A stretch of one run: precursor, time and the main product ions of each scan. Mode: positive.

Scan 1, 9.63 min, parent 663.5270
233.063:5 251.077:13 327.115:34 328.116:5 363.214:7 383.185:23 384.181:6 439.253:44 440.258:12 441.263:7 495.325:40 496.325:12 551.390:47 552.405:17 607.461:89 608.461:23 609.477:7 663.531:100

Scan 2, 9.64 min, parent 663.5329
147.134:4 175.028:2 251.076:17 307.147:6 327.118:31 328.118:5 383.189:24 384.192:7 439.256:56 440.264:15 495.327:49 496.328:17 551.393:32 552.399:9 607.463:98 608.467:32 609.462:4 663.533:100

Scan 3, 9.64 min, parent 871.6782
417.251:5 431.233:5 446.264:10 459.272:13 460.285:19 461.293:13 462.296:6 505.283:12 506.281:5 533.318:57 534.319:17 535.322:6 553.908:7 592.338:21 593.346:100 594.347:29 595.352:9 871.674:99

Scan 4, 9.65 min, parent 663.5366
147.136:4 251.077:14 307.149:3 327.118:28 328.129:3 363.218:5 383.189:32 384.191:8 439.258:54 440.263:14 495.330:43 496.331:15 551.397:25 552.403:8 607.468:100 608.471:36 609.469:13 663.536:88

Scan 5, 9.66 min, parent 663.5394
147.134:5 153.096:4 251.078:19 327.120:27 328.126:5 383.185:18 384.192:5 439.262:55 440.264:11 441.265:4 495.330:65 496.329:21 551.405:31 552.410:13 607.471:100 608.475:29 609.481:10 663.539:96

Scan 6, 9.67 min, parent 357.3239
95.096:10 119.099:11 123.142:24 135.135:10 161.151:23 175.127:12 175.168:19 186.156:16 187.173:16 189.179:10 205.149:12 215.199:36 235.190:14 243.242:13 261.218:19 285.045:10 322.298:13 357.326:100

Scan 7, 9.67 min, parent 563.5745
81.080:17 83.096:17 95.097:19 97.114:60 109.115:27 111.131:29 121.115:24 125.150:22 139.127:19 149.152:22 161.152:23 163.169:26 175.166:15 179.170:18 193.185:27 245.259:34 263.272:100 283.300:17

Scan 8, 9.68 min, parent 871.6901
417.266:5 431.245:7 433.296:4 445.265:6 446.270:9 447.277:12 459.279:19 460.289:19 461.294:17 505.290:13 519.310:4 533.326:62 534.326:21 592.346:36 593.356:100 594.360:28 595.358:6 871.689:89

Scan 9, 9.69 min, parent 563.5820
81.081:21 83.096:32 95.097:19 97.114:46 109.116:14 111.132:26 121.117:16 125.149:27 149.153:17 153.147:20 175.172:12 179.166:13 245.260:56 263.273:100 264.281:17 265.289:22 281.280:11 527.556:11

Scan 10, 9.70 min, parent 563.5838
81.081:18 83.096:33 95.097:14 97.114:59 109.115:15 111.131:30 135.131:13 149.153:17 153.189:13 161.155:19 165.148:21 165.186:15 179.204:19 219.243:12 245.262:43 263.274:100 265.290:17 283.302:18

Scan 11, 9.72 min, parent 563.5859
81.080:28 83.099:44 95.098:40 97.114:63 109.118:25 111.135:37 123.136:28 135.137:28 139.168:19 147.141:21 163.168:21 165.154:22 207.205:20 245.264:58 247.274:29 263.275:100 265.291:21 283.307:29

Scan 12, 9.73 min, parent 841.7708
101.111:1 227.243:1 255.270:1 283.309:1 284.311:2 309.323:1 312.351:1 576.904:1 837.822:2 838.819:1 841.772:100

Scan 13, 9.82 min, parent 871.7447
431.271:15 445.296:6 446.297:11 447.308:10 448.310:6 459.310:25 460.320:23 461.331:30 505.325:7 515.365:6 519.341:9 533.359:54 534.367:19 592.383:35 593.393:100 594.398:42 867.831:9 871.745:61

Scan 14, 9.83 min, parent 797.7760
171.154:1 226.166:1 228.243:2 255.194:1 255.288:2 256.284:1 309.341:1 311.359:1 312.362:1 541.480:1 597.562:1 641.561:1 755.893:1 792.488:1 793.809:1 794.823:1 795.627:1 797.774:100

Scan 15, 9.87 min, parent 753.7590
284.332:1 312.374:1 753.758:100

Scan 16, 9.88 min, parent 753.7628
750.812:1 753.761:100

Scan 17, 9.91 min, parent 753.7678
255.294:2 309.354:1 312.372:1 469.436:1 753.768:100

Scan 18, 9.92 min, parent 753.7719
191.048:1 255.291:1 309.360:1 391.455:1 419.096:1 469.429:1 471.441:1 528.006:1 553.582:1 751.701:1 751.775:2 751.875:1 753.773:100

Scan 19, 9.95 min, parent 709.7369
173.174:1 195.115:1 219.258:1 255.296:1 258.228:1 279.244:1 280.333:1 368.305:1 379.289:1 425.421:1 427.415:1 463.550:1 483.491:1 535.598:1 587.687:1 632.573:1 707.619:1 709.736:100

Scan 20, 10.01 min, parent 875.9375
283.334:100 284.337:19 285.341:3 311.372:95 312.376:18 313.381:2

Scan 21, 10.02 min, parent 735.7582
121.139:1 155.052:1 227.253:1 255.297:2 256.295:1 283.333:1 301.296:1 309.355:1 311.368:1 341.387:1 429.478:1 487.549:1 657.932:1 697.594:1 732.815:8 733.665:1 733.821:6 735.756:100

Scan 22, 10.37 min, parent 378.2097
138.987:20 167.018:12 205.032:14 255.080:11 257.081:10 303.914:11 314.869:13 330.821:11 331.134:15 335.168:100 336.167:39 337.178:14 353.181:23 354.184:10 355.194:75 356.194:45 357.201:11 375.216:14

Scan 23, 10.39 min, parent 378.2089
81.069:6 138.983:6 193.074:6 206.865:6 241.051:8 243.073:7 255.069:7 285.123:7 306.366:7 333.156:7 335.168:36 336.174:17 337.179:13 338.193:7 353.179:27 354.197:7 355.195:100 356.194:20

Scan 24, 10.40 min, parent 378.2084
146.989:11 148.995:15 151.022:11 165.000:15 201.037:9 227.201:13 276.872:18 314.853:10 329.825:11 330.812:15 333.153:12 335.166:55 336.165:11 337.181:23 351.178:13 353.184:30 355.193:100 356.194:47

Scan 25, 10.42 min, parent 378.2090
151.990:7 168.995:7 183.009:6 189.035:6 241.038:7 281.093:6 283.120:10 314.853:6 315.156:6 333.163:10 335.168:35 335.843:7 336.169:18 338.172:8 351.162:11 353.186:21 355.192:100 356.191:14

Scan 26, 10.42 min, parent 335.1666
116.961:15 116.986:20 153.991:23 196.884:15 217.065:17 227.206:17 236.049:20 241.076:16 256.082:25 265.895:15 266.911:16 271.859:24 276.871:17 282.883:31 303.354:15 309.865:27 333.154:54 335.166:100

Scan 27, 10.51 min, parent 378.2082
163.007:9 164.997:9 165.037:13 179.051:11 215.049:9 229.069:8 241.875:8 243.068:8 295.097:7 328.334:7 331.137:7 333.153:14 335.166:57 337.191:18 353.183:43 355.191:100 356.191:20 370.833:7

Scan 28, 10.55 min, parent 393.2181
149.023:20 151.016:16 156.994:18 192.917:18 213.018:16 227.075:18 269.075:15 283.097:16 299.132:20 322.321:17 325.144:23 327.162:25 329.174:27 330.180:23 335.832:15 337.772:15 347.184:100 355.193:15

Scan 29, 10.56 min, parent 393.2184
140.997:16 214.051:18 226.891:15 242.065:13 320.913:14 327.165:16 329.174:28 330.176:14 331.337:14 333.102:13 347.187:100 348.196:26 354.182:16 363.199:20 365.195:60 366.322:14 370.198:16 371.193:24

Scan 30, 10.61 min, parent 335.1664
127.138:16 153.992:16 168.986:20 201.866:28 203.053:22 206.877:17 221.014:20 226.895:25 228.873:30 252.132:15 276.877:28 278.085:16 282.881:29 286.877:23 291.858:20 310.869:16 333.148:46 335.165:100

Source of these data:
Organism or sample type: Homo sapiens
Instrument: maXis
Preparation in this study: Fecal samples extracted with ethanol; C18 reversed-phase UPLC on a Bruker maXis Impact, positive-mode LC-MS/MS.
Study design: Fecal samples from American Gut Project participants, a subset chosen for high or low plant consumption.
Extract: ethanol
Method: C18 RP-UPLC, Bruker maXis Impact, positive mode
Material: feces
Dataset: AGP high/low plant consumption subset
